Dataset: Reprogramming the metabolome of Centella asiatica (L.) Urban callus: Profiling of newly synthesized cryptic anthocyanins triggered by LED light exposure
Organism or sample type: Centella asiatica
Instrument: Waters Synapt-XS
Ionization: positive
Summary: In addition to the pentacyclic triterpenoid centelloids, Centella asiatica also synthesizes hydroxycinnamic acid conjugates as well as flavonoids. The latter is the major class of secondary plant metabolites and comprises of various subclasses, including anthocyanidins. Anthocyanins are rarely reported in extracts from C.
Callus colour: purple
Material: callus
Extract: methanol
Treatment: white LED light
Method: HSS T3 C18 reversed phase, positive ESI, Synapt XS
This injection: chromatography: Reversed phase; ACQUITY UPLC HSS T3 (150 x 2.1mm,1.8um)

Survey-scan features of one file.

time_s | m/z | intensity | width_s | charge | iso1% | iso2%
184 | 171.162 | 2.6e2 | 22 | - | - | -
184 | 314.158 | 2.2e2 | 3 | - | - | -
185 | 158.974 | 3.1e2 | 20 | - | - | -
185 | 280.115 | 2.4e2 | 2 | - | - | -
186 | 400.211 | 4.1e2 | 7 | - | - | -
186 | 360.204 | 2.7e2 | 5 | 1 | 29 | -
187 | 229.136 | 2.2e2 | 1 | - | - | -
187 | 158.016 | 3.0e2 | 8 | - | - | -
187 | 378.112 | 2.2e2 | 2 | - | - | -
187 | 304.133 | 5.2e2 | 7 | - | - | -
187 | 199.114 | 2.7e2 | 5 | - | - | -
187 | 384.216 | 2.4e2 | 2 | - | - | -
187 | 363.139 | 2.6e2 | 6 | - | - | -
187 | 280.118 | 2.6e2 | 2 | - | - | -
188 | 224.146 | 3.0e2 | 5 | - | - | -
188 | 209.573 | 2.2e2 | 2 | - | - | -
188 | 322.144 | 4.1e2 | 3 | - | - | -
188 | 232.071 | 2.6e2 | 5 | - | - | -
188 | 181.101 | 3.4e2 | 6 | - | - | -
189 | 285.121 | 3.0e2 | 4 | - | - | -
189 | 384.213 | 2.5e2 | 5 | - | - | -
189 | 213.056 | 3.5e2 | 4 | - | - | -
189 | 199.110 | 2.2e2 | 1 | - | - | -
189 | 277.114 | 2.6e2 | 3 | - | - | -
190 | 213.140 | 5.4e2 | 6 | - | - | -
190 | 203.155 | 2.7e2 | 5 | - | - | -
190 | 357.189 | 5.9e2 | 3 | - | - | -
190 | 322.148 | 3.7e2 | 9 | - | - | -
190 | 357.231 | 2.2e2 | 4 | - | - | -
191 | 363.145 | 2.3e2 | 5 | - | - | -
191 | 194.133 | 2.2e2 | 12 | - | - | -
191 | 176.089 | 3.9e2 | 5 | - | - | -
191 | 158.018 | 2.4e2 | 2 | - | - | -
192 | 164.050 | 2.3e2 | 3 | - | - | -
193 | 317.108 | 3.8e2 | 17 | - | - | -
194 | 340.166 | 2.2e2 | 3 | - | - | -
194 | 224.145 | 2.8e2 | 3 | - | - | -
195 | 285.156 | 2.2e2 | 2 | - | - | -
195 | 355.180 | 2.9e2 | 2 | - | - | -
195 | 472.185 | 3.9e2 | 2 | - | - | -
195 | 340.160 | 2.4e2 | 2 | - | - | -
195 | 375.098 | 2.5e2 | 6 | - | - | -
196 | 470.173 | 3.0e2 | 2 | - | - | -
196 | 232.070 | 2.2e2 | 3 | - | - | -
197 | 280.112 | 2.1e2 | 4 | - | - | -
197 | 247.149 | 5.4e2 | 5 | - | - | -
197 | 362.139 | 4.9e2 | 2 | 1 | 32 | -
198 | 280.122 | 2.2e2 | 4 | - | - | -
198 | 304.134 | 2.2e2 | 5 | - | - | -
198 | 355.165 | 2.2e2 | 3 | - | - | -
198 | 357.182 | 3.8e2 | 5 | - | - | -
198 | 227.158 | 2.2e2 | 3 | - | - | -
199 | 187.140 | 2.2e2 | 9 | - | - | -
199 | 375.095 | 2.7e2 | 2 | - | - | -
200 | 231.068 | 7.7e2 | 4 | - | - | -
200 | 270.213 | 4.9e2 | 5 | - | - | -
200 | 400.208 | 2.5e2 | 4 | - | - | -
200 | 191.009 | 2.3e2 | 6 | - | - | -
200 | 277.106 | 2.4e2 | 2 | - | - | -
200 | 227.160 | 2.7e2 | 2 | - | - | -
200 | 354.306 | 2.3e2 | 3 | - | - | -
200 | 329.214 | 3.2e2 | 2 | - | - | -
201 | 455.235 | 3.2e2 | 5 | - | - | -
201 | 247.147 | 3.8e2 | 4 | - | - | -
201 | 362.138 | 3.4e2 | 2 | - | - | -
201 | 158.974 | 3.6e2 | 16 | - | - | -
202 | 280.118 | 2.8e2 | 4 | - | - | -
202 | 200.004 | 4.5e2 | 20 | - | - | -
202 | 158.015 | 3.3e2 | 21 | - | - | -
202 | 171.163 | 2.8e2 | 14 | - | - | -
203 | 336.155 | 6.6e2 | 6 | 1 | 21 | -
203 | 211.123 | 2.3e2 | 4 | - | - | -
203 | 290.110 | 3.3e2 | 3 | - | - | -
204 | 211.121 | 2.3e2 | 4 | - | - | -
205 | 194.133 | 4.0e2 | 7 | - | - | -
205 | 224.145 | 2.9e2 | 12 | - | - | -
206 | 329.207 | 5.4e2 | 14 | 1 | 21 | -
206 | 377.112 | 2.7e2 | 6 | - | - | -
206 | 362.144 | 2.7e2 | 5 | - | - | -
206 | 304.198 | 2.4e2 | 4 | - | - | -
206 | 339.152 | 3.8e2 | 4 | - | - | -
207 | 249.078 | 2.6e2 | 6 | - | - | -
207 | 354.166 | 3.0e2 | 2 | - | - | -
207 | 234.148 | 2.7e2 | 1 | - | - | -
207 | 171.164 | 2.3e2 | 3 | - | - | -
207 | 339.157 | 2.3e2 | 2 | - | - | -
208 | 317.103 | 2.5e2 | 2 | - | - | -
209 | 234.153 | 2.4e2 | 2 | - | - | -
209 | 277.104 | 2.3e2 | 2 | - | - | -
209 | 354.314 | 2.2e2 | 2 | - | - | -
209 | 408.161 | 4.2e2 | 5 | 1 | 25 | -
209 | 540.248 | 2.6e2 | 1 | - | - | -
210 | 194.131 | 2.2e2 | 2 | - | - | -
210 | 180.163 | 2.5e2 | 6 | - | - | -
210 | 541.251 | 3.5e2 | 2 | - | - | -
210 | 261.110 | 2.2e2 | 4 | - | - | -
210 | 540.258 | 3.7e2 | 2 | - | - | -
210 | 246.146 | 3.3e2 | 2 | - | - | -
210 | 190.092 | 2.8e2 | 4 | - | - | -
211 | 409.221 | 3.4e2 | 2 | - | - | -
